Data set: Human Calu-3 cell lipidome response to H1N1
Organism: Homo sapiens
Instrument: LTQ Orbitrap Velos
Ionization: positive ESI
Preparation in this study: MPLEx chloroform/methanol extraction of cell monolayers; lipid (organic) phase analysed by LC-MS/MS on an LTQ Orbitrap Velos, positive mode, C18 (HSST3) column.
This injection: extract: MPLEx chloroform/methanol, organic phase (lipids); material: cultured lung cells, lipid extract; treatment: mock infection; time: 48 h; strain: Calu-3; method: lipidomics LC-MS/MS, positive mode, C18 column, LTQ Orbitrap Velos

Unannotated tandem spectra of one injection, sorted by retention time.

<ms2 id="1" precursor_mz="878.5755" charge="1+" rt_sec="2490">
<productMz>184.0809 286.9907 385.0961 521.4181 599.4518 606.5103 625.1573 660.4321 672.2064 679.3746 776.7166 787.7450 791.5457 793.5577 817.5149 819.6429 832.6066 835.5865 842.4905 846.4176 860.7615 861.8265</productMz>
<I>11.9 23.0 14.5 12.7 14.4 13.4 18.3 35.9 13.2 20.3 15.8 13.6 61.4 26.7 18.7 100.0 15.3 19.3 19.0 15.3 20.3 33.9</I>
</ms2>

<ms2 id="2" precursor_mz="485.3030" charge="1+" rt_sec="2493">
<productMz>177.1029 227.2762 239.8430 248.9430 267.0585 291.2260 371.2202 411.1836 441.2953 443.2593 444.3157 444.9419 451.3311 455.3872 467.4989 468.3268 480.3459</productMz>
<I>18.8 12.4 9.2 5.9 15.9 14.6 7.4 9.5 19.3 27.9 9.0 11.2 12.2 15.3 100.0 13.8 8.9</I>
</ms2>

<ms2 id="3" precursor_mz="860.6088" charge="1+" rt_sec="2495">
<productMz>114.8712 121.1013 148.0807 158.1719 184.0729 185.0767 185.8500 282.8403 283.0180 396.1018 515.4680 546.9761 650.2452 708.2084 716.7761</productMz>
<I>3.8 4.6 5.3 5.0 100.0 12.7 5.6 4.4 11.2 6.3 7.4 5.6 5.7 6.1 4.6</I>
</ms2>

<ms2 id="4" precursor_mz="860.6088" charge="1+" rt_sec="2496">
<productMz>186.0650 367.2209 423.2755 443.0694 506.2895 569.2958 598.7264 600.4763 604.0613 617.4692 653.9860 675.6531 697.5834 698.5898 707.9847 716.3129 757.6427 773.5712 800.0491 837.2200 842.6448 843.3223</productMz>
<I>25.7 25.3 19.3 22.0 29.6 38.3 56.8 41.8 21.5 30.1 20.8 26.5 20.7 100.0 58.4 19.3 35.9 26.5 47.0 21.7 42.8 50.8</I>
</ms2>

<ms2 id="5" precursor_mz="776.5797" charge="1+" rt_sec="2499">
<productMz>184.0102 402.2116 483.3200 504.3422 522.3779 536.4584 549.2372 564.3795 592.7068 607.4957 635.5298 636.1922 652.4794 654.3516 665.5437 667.6572 709.9598 716.4091 717.5234 724.3463 758.9130 759.5447</productMz>
<I>31.2 7.7 8.3 26.5 100.0 5.6 9.1 7.0 7.3 6.6 16.0 9.2 6.8 7.3 6.6 11.9 19.0 6.2 26.6 5.5 9.3 14.3</I>
</ms2>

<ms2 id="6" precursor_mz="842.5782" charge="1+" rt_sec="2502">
<productMz>198.9973 222.0522 262.2998 277.0837 280.2029 282.9351 436.3132 461.3011 463.3620 487.4246 488.5275 489.2173 500.5224 502.5919 518.5863 564.3594 643.5537 679.1554 680.6899 714.9916 769.9727 807.1001</productMz>
<I>9.4 4.7 36.2 4.9 4.8 9.4 4.9 11.4 7.0 8.2 6.2 17.5 100.0 17.4 79.8 4.3 12.1 4.0 50.9 6.4 3.7 5.4</I>
</ms2>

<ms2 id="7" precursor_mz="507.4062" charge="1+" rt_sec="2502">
<productMz>222.9223 225.0586 282.9828 343.4160 368.2773 377.2094 379.3582 393.1171 395.1518 399.3506 405.3185 419.4659 431.4982 447.4779 448.5334 449.3764 462.4071 463.2547 473.5179 477.3658 489.4023 498.8857</productMz>
<I>9.7 12.5 13.9 7.8 11.7 12.5 10.7 6.9 15.0 10.6 10.2 8.8 10.3 12.2 14.4 11.3 13.6 8.0 8.0 29.1 100.0 38.0</I>
</ms2>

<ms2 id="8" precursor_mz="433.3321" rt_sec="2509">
<productMz>121.0464 151.1678 201.1819 210.0062 274.9543 289.1572 293.2741 303.3539 313.3852 318.9663 320.9749 322.1132 323.1173 348.1579 373.3773 377.1782 416.3662 430.4921 433.3283</productMz>
<I>2.4 10.9 9.1 3.8 6.9 7.7 10.7 10.0 17.5 7.0 24.2 12.9 8.1 6.8 8.7 13.2 9.2 4.5 100.0</I>
</ms2>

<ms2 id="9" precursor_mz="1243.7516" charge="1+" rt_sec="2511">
<productMz>335.4018 526.8589 561.2215 611.1340 644.0317 676.3744 697.6101 768.6326 791.4031 878.4303 895.6024 905.4690 979.1528 1048.2819 1125.7815 1147.4109 1177.4569 1183.7097 1198.8873 1200.9167 1208.4960 1226.0763</productMz>
<I>58.1 33.9 100.0 63.3 58.6 85.8 59.6 39.1 64.6 36.8 98.5 72.8 69.5 47.6 97.7 83.2 48.1 89.1 45.4 71.3 42.2 77.6</I>
</ms2>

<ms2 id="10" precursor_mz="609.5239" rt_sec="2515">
<productMz>137.0660 145.0894 155.1189 169.1556 183.1629 209.1030 210.0793 261.1200 263.2232 281.2046 287.3474 295.1705 311.2398 355.0456 367.2333 371.0842 464.3789 549.2179 577.2312 581.9464 591.4131 592.6849</productMz>
<I>6.4 8.3 8.9 15.7 5.9 6.2 7.6 7.5 10.6 100.0 6.4 5.7 27.3 59.7 12.8 9.2 10.4 10.6 5.7 8.6 11.7 17.6</I>
</ms2>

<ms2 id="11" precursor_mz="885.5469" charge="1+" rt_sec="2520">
<productMz>95.0859 184.0730 185.0766 203.0527 265.0069 283.0186 284.0223 285.0229 339.2890 447.3436 601.5168 602.5232 603.5252 625.5145</productMz>
<I>2.1 39.9 3.9 2.6 3.3 100.0 32.0 19.1 4.4 4.0 3.3 4.4 17.7 14.8</I>
</ms2>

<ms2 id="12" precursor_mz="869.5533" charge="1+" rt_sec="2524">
<productMz>266.0518 285.2746 305.9639 417.4114 540.3262 587.5557 589.3217 609.6201 613.6648 627.2994 648.0952 650.5710 659.0275 686.3063 787.6812 795.5548 810.4374 811.8147 813.1476 829.1023 833.5444 838.2875</productMz>
<I>18.7 18.2 21.8 14.3 17.6 26.9 45.9 100.0 33.6 23.7 15.1 39.8 23.8 43.4 18.6 31.0 24.0 27.2 16.0 16.1 22.1 17.4</I>
</ms2>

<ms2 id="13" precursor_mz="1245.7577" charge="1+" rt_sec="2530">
<productMz>416.1009 699.3359 732.7218 853.9099 871.4619 882.7230 883.5894 920.6051 921.7686 933.4603 939.5739 972.1571 973.3234 1024.8740 1042.6099 1155.9709 1172.8420 1201.8123 1207.5637 1209.7546 1227.6080 1228.3555</productMz>
<I>27.2 37.8 31.6 34.9 52.2 50.5 26.6 47.0 57.5 28.8 40.7 35.5 97.8 27.4 33.0 44.7 100.0 68.3 41.5 67.4 86.7 54.1</I>
</ms2>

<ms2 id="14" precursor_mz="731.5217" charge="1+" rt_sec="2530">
<productMz>155.0102 180.8215 184.0730 185.0767 186.0777 205.1588 216.1340 219.1738 289.3049 313.1205 313.2724 331.9660 339.2892 365.3420 369.1816 424.0985 439.8842 475.2385 563.2017 619.2564 620.0453 670.5537</productMz>
<I>13.0 2.3 100.0 15.5 9.0 5.7 2.2 2.8 2.2 2.5 3.8 2.2 23.5 2.3 3.0 2.2 2.3 2.5 2.9 14.0 2.5 2.4</I>
</ms2>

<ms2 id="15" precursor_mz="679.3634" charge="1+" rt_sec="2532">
<productMz>184.0714 185.1306 305.0900 602.5142 621.8622 623.3387 661.5774 662.4926</productMz>
<I>100.0 13.3 2.2 2.3 2.1 2.4 8.1 10.9</I>
</ms2>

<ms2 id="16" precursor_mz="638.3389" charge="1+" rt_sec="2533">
<productMz>138.9275 184.0935 283.3074 307.2668 311.1942 356.3744 383.1684 422.5183 428.1859 514.5248 518.4499 521.4468 536.4335 561.9662 577.9803 581.4072 582.3027 583.3651 595.0402 603.1192 620.5132 621.4327</productMz>
<I>2.4 15.3 3.6 2.9 5.1 2.5 2.4 2.7 3.0 82.0 3.0 3.6 3.6 2.2 3.3 15.3 100.0 4.6 2.5 4.0 13.3 14.4</I>
</ms2>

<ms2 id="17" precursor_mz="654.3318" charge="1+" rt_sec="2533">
<productMz>160.1581 195.1862 282.0964 283.1830 350.4213 369.2209 397.2734 434.4019 448.2974 473.3755 494.2847 495.0926 514.2422 587.4397 594.0712 594.7025 598.4341 608.3896 616.3339 622.9856 636.5915 637.4797</productMz>
<I>14.7 11.9 15.2 29.6 23.6 27.9 12.2 12.9 30.8 17.5 14.8 16.1 15.6 22.6 25.5 18.8 44.5 14.5 29.1 25.3 78.7 100.0</I>
</ms2>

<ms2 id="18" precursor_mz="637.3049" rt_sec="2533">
<productMz>184.0729 185.0766 393.0854 525.1783 581.2419 637.3016</productMz>
<I>100.0 20.0 3.2 16.8 56.4 11.5</I>
</ms2>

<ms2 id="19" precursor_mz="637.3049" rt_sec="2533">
<productMz>161.1642 184.0260 185.0750 525.3502 577.5056 581.3854 619.4501</productMz>
<I>2.4 40.5 7.5 3.9 2.6 100.0 5.7</I>
</ms2>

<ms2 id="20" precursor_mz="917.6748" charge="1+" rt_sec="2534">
<productMz>286.9912 363.2502 469.3732 470.3539 471.3664 611.2476 637.3419 657.5116 675.5331 881.5934 899.9407</productMz>
<I>4.4 2.0 67.3 100.0 69.2 9.4 3.5 3.1 3.4 3.4 3.0</I>
</ms2>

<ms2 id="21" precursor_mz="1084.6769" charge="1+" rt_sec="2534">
<productMz>351.3468 464.7646 633.2429 665.7741 680.5924 741.5968 760.6094 802.1703 906.1958 922.8615 972.4987 999.4718 1002.0153 1006.6903 1011.4062 1024.9463 1026.2590 1032.4741 1040.3328 1041.6609 1056.1875 1066.1770</productMz>
<I>28.0 57.1 55.4 39.7 22.7 100.0 35.6 81.2 31.9 52.5 28.4 81.4 36.3 86.9 83.1 69.9 81.8 43.9 35.1 36.8 47.1 96.9</I>
</ms2>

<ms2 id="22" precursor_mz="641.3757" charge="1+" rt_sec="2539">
<productMz>194.9858 282.2745 329.3662 341.3195 346.1905 366.3316 398.1603 495.5280 517.5177 531.5053 538.5495 558.1041 582.0939 583.4437 585.1277 595.2796 597.5308 598.5135 611.4476 623.4827 624.3216 625.3130</productMz>
<I>25.2 22.6 21.3 32.4 19.6 21.3 18.5 53.8 84.2 24.4 18.6 22.6 25.9 27.9 21.7 28.8 32.1 47.7 29.9 100.0 83.2 33.4</I>
</ms2>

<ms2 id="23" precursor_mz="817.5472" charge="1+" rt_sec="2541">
<productMz>97.9821 100.8887 141.8219 184.0728 185.0767 198.9746 219.1734 283.0185 302.3776 336.0253 506.1626 535.5066 802.2993</productMz>
<I>4.2 4.2 4.3 100.0 9.4 21.7 28.3 62.0 4.6 5.3 4.6 13.5 5.1</I>
</ms2>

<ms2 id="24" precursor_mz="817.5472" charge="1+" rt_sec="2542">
<productMz>184.0988 199.1279 454.3722 496.4039 503.1408 511.1831 535.5415 564.2327 574.1782 575.7225 583.3696 657.4520 687.4944 697.4978 719.3706 744.4113 770.3408 776.2821 789.1740 789.8285 804.4323 811.7490</productMz>
<I>18.3 43.0 42.1 15.2 21.1 97.2 100.0 29.9 16.6 59.5 20.1 23.2 22.5 54.6 39.4 35.9 55.3 37.6 34.5 70.9 29.9 30.5</I>
</ms2>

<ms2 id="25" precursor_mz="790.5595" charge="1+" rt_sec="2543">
<productMz>184.0410 264.2396 450.1814 459.5558 475.4446 509.2195 524.2034 550.0884 562.1416 596.7175 607.4998 647.1324 705.8112 710.0847 717.3247 718.1354 734.3234 747.6451 771.6385 772.9100 782.9597 790.5651</productMz>
<I>77.1 14.8 6.3 5.6 5.9 5.4 7.0 13.2 10.0 6.6 17.3 11.1 6.9 6.8 18.2 11.6 6.9 12.3 6.4 23.6 5.9 100.0</I>
</ms2>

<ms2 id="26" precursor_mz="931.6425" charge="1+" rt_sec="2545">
<productMz>286.9581 287.9739 305.0806 504.4453 641.5563 645.3368 647.3691 671.4866 672.1392 689.5062 751.5081 769.5878 784.5629 803.4590 814.2830 821.4865 846.5322 899.6221 901.4532 913.5214 922.5522 931.6410</productMz>
<I>21.8 7.1 7.3 6.2 5.8 8.7 5.9 63.2 9.6 17.8 4.9 15.8 8.8 5.8 5.3 5.1 9.9 12.7 9.7 21.9 8.1 100.0</I>
</ms2>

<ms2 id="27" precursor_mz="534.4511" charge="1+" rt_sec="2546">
<productMz>263.9003 288.9088 300.9096 301.9120 304.9034 305.9102 306.9189 317.9129 318.9192 322.9144 323.9217 347.9222 348.9234 365.9322 415.8575 416.8617 431.8492 433.8691 474.8710 475.8726 492.8819 493.8819</productMz>
<I>8.2 48.7 26.4 4.6 15.9 5.9 18.3 14.9 8.4 21.0 4.1 35.5 4.7 3.9 25.0 4.9 4.6 9.3 100.0 23.7 35.7 9.2</I>
</ms2>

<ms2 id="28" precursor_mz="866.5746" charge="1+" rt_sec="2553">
<productMz>283.0012 286.9973 463.3526 465.1833 469.3330 486.4779 580.6180 606.2194 606.8910 649.3992 659.7719 701.4987 779.6978 792.9070 793.5417 800.7983 807.5126 809.3502 822.4998 839.4850 848.5768 849.5896</productMz>
<I>47.2 66.0 39.0 14.6 48.5 31.1 56.5 33.6 40.1 27.3 100.0 83.2 19.1 84.2 37.2 59.9 21.5 40.2 30.4 19.0 86.0 37.0</I>
</ms2>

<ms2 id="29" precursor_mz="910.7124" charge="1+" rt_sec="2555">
<productMz>283.1263 284.0656 285.9972 306.2006 371.3405 540.7109 563.5444 598.3936 628.7432 648.6722 649.6576 650.6318 651.6257 712.7366 722.3971 782.5394 807.6860 831.8948 875.6923 892.7472 894.4089 903.2452</productMz>
<I>37.7 17.8 24.0 15.1 13.8 27.7 34.9 27.4 32.3 100.0 45.6 91.8 35.6 14.9 22.0 24.9 34.3 43.2 15.1 23.7 28.0 28.9</I>
</ms2>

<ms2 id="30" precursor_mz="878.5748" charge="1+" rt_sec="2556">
<productMz>227.1154 370.3114 421.2962 495.0955 557.4292 617.0500 637.5131 639.2538 679.5587 723.7937 780.7400 790.3241 791.5929 792.5211 793.5927 813.6626 818.6570 819.7550 820.7653 834.1492 860.7727 861.6528</productMz>
<I>8.5 8.5 9.2 10.5 7.0 7.4 11.3 10.2 30.0 8.7 13.5 9.7 23.4 18.6 100.0 8.1 7.7 81.2 9.0 11.5 45.0 31.5</I>
</ms2>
